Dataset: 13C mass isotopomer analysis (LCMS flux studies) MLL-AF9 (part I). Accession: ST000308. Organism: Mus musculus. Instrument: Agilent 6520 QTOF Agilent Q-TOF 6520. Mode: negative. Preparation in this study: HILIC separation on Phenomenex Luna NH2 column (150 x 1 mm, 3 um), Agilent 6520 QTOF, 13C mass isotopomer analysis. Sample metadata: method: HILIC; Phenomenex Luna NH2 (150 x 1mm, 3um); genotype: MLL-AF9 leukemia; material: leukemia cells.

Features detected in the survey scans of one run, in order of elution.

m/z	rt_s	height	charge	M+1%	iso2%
388.131	2018	1.3e3	-	-	-
675.337	2019	1.5e3	-	-	-
779.586	2020	1.7e3	-	-	-
259.920	2020	1.6e3	-	-	-
261.055	2020	1.5e3	-	-	-
679.538	2020	1.4e3	-	-	-
271.150	2020	1.3e3	-	-	-
824.539	2021	1.7e3	-	-	-
466.145	2022	1.6e3	-	-	-
629.544	2024	1.9e3	-	-	-
625.459	2025	2.6e3	1	36	-
329.091	2025	2.0e3	-	-	-
325.182	2025	1.2e3	-	-	-
311.166	2026	1.8e3	-	-	-
667.597	2027	1.5e3	-	-	-
574.493	2029	1.7e3	-	-	-
401.047	2031	1.7e3	-	-	-
865.615	2033	2.9e3	-	-	-
423.091	2033	1.2e3	-	-	-
702.512	2035	1.7e3	-	-	-
823.587	2035	1.6e3	-	-	-
274.050	2038	1.8e3	-	-	-
645.455	2038	1.4e3	-	-	-
389.306	2039	1.2e3	-	-	-
261.057	2040	1.3e3	-	-	-
401.050	2043	1.7e3	-	-	-
723.503	2045	1.4e3	-	-	-
466.150	2046	1.7e3	-	-	-
688.606	2046	1.2e3	-	-	-
255.232	2047	4.6e3	-	-	-
289.058	2048	2.3e3	-	-	-
805.984	2049	4.5e3	-	-	-
702.517	2049	1.8e3	-	-	-
312.909	2050	1.4e3	-	-	-
465.149	2051	4.5e3	-	-	-
517.145	2051	1.5e3	-	-	-
865.609	2052	2.8e3	-	-	-
271.153	2052	1.3e3	-	-	-
407.154	2053	1.4e3	-	-	-
823.577	2053	1.3e3	-	-	-
